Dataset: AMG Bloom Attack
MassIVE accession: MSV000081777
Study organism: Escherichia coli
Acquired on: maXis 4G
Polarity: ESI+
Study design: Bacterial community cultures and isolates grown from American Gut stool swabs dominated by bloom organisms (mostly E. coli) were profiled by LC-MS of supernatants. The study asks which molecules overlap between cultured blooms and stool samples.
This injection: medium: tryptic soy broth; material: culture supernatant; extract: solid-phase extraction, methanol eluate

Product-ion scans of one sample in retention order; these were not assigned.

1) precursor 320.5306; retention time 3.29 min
large: 116.0189, 191.9898, 219.9727, 287.0189, 288.0251, 315.0033. medium: 146.9871, 192.9932, 218.9915, 230.9835.

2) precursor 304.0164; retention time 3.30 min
large: 229.9771, 286.0147. medium: 138.0654, 143.9767, 170.9914, 188.0575, 230.9809, 234.0471, 258.0344, 304.0143.

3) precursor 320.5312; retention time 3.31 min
large: 86.0580, 116.0177, 191.9900, 219.9712, 287.0202, 315.0001. medium: 145.9704, 173.9873, 244.9963, 316.0074.

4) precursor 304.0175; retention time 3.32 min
large: 170.9897, 229.9770, 286.0133. medium: 186.0103, 188.0593, 193.0464, 258.0504, 277.0284, 287.0125, 302.0266.

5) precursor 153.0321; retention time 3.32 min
large: 153.0326. medium: 95.0437, 96.0049, 97.9488, 107.0120, 110.0092, 123.0380, 125.0517, 127.9953, 135.0283.

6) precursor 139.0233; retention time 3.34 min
large: 121.0214, 139.0229. medium: 109.0244. small: 94.0215, 96.0210, 97.0205, 108.0198, 110.0030, 119.9857, 120.9953.

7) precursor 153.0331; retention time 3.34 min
large: 153.0331. medium: 80.0146, 98.0027, 108.0181, 110.0043, 110.0322, 115.9504, 123.0353, 135.0321. small: 107.0053.

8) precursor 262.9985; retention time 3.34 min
large: 145.9932. medium: 120.0265, 203.9792, 215.9849, 216.9878, 218.9829, 220.0032, 222.9572, 235.0184, 245.9819.

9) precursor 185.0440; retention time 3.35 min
large: 130.0065, 185.0433. medium: 78.9782, 105.0220, 130.9825, 131.0095, 142.9923, 157.0662, 164.0138, 170.0062.

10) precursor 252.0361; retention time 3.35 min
large: 123.0346, 130.0068, 252.0354. medium: 131.0080. small: 91.0160, 124.0407, 133.0152, 166.0604, 181.0024, 240.0049.

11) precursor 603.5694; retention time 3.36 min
large: 136.0136, 154.0522, 230.0115, 344.0278, 583.0622. medium: 217.0347, 227.0015, 253.0785, 345.0268, 455.0604.

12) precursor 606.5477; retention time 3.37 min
large: 136.0130, 154.0523, 230.0098, 344.0258, 583.0618. medium: 120.0255, 217.0337, 227.0004, 365.0538, 455.0612.

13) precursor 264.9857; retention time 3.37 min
large: 264.9857. medium: 97.0109, 116.0161, 124.0229, 134.0002, 151.9996, 178.0028, 194.0242, 221.0175, 236.9964.

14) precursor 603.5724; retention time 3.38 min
large: 154.0526, 227.0014, 230.0098, 344.0279, 583.0645. medium: 120.0264, 136.0135, 182.0358, 345.0294, 584.0640.

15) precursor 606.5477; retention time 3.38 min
large: 136.0144, 154.0532, 227.0009, 230.0104, 344.0266, 583.0624. medium: 182.0358, 217.0359, 342.0286, 345.0316.

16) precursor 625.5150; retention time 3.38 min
large: 344.0251, 617.0011, 617.5081, 625.5178. medium: 227.0009, 229.0496, 249.0496, 273.0100, 398.0030, 497.0199.

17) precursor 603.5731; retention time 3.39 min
large: 154.0535, 344.0288, 583.0637. medium: 120.0268, 136.0144, 226.9992, 230.0107, 342.0304, 455.0620, 584.0656.

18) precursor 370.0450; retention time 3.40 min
large: 177.9817, 205.9644, 229.0514, 273.0129, 300.9947. medium: 86.0568, 159.9798, 187.9624, 274.0162, 301.9938.

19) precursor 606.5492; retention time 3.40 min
large: 86.0571, 136.0145, 154.0540, 230.0119, 344.0287, 583.0608. medium: 101.0242, 227.0012, 365.0580, 455.0635.

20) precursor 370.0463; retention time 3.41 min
large: 177.9818, 205.9637, 229.0527, 273.0130, 300.9955. medium: 86.0571, 183.0673, 211.0498, 230.0541, 274.0143.

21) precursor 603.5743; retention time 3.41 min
large: 120.0266, 136.0120, 154.0535, 217.0365, 227.0006, 230.0141, 245.0163, 253.0787, 344.0269, 583.0621.

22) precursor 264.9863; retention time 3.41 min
large: 264.9870. medium: 86.0580, 98.9965, 135.0393, 137.9815, 165.0661, 166.0105, 180.9966, 195.0147, 246.9691.

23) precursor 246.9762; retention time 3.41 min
large: 246.9769. medium: 84.0427, 120.0256, 164.9920, 217.9807. small: 110.0236, 129.9648, 190.9699, 213.9806, 229.0977.

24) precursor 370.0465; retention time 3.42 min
large: 177.9812, 205.9642, 229.0529, 273.0129, 300.9952. medium: 86.0571, 159.9789, 183.0657, 230.0551, 301.9991.

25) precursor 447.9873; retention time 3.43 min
large: 187.9861. medium: 130.0082, 144.0165, 145.9958, 168.0037, 273.0178, 316.9702, 319.0025, 420.0046, 447.9850.

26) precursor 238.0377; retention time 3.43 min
large: 178.0439, 238.0359. medium: 81.0178, 136.0511, 149.0129, 150.0577, 152.0364, 155.0193, 179.0491, 197.0437.

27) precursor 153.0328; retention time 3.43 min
large: 153.0342. medium: 84.0403, 110.0070, 111.0071, 123.0341, 127.0199, 135.0337. small: 109.0180, 124.0366, 135.9681.

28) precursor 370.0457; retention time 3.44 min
large: 177.9804, 205.9645, 229.0536, 273.0135, 300.9945. medium: 86.0572, 159.9803, 183.0679, 230.0569, 274.0178.

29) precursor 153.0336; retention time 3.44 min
large: 153.0340. medium: 110.0314, 123.0322, 135.0087, 135.0293. small: 92.0076, 95.0004, 118.0027, 131.9142, 136.0043.

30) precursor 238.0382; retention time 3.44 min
large: 178.0417, 238.0363. medium: 81.0314, 125.9957, 166.0294, 191.0305, 197.0437, 210.9893, 214.0538, 223.9972.
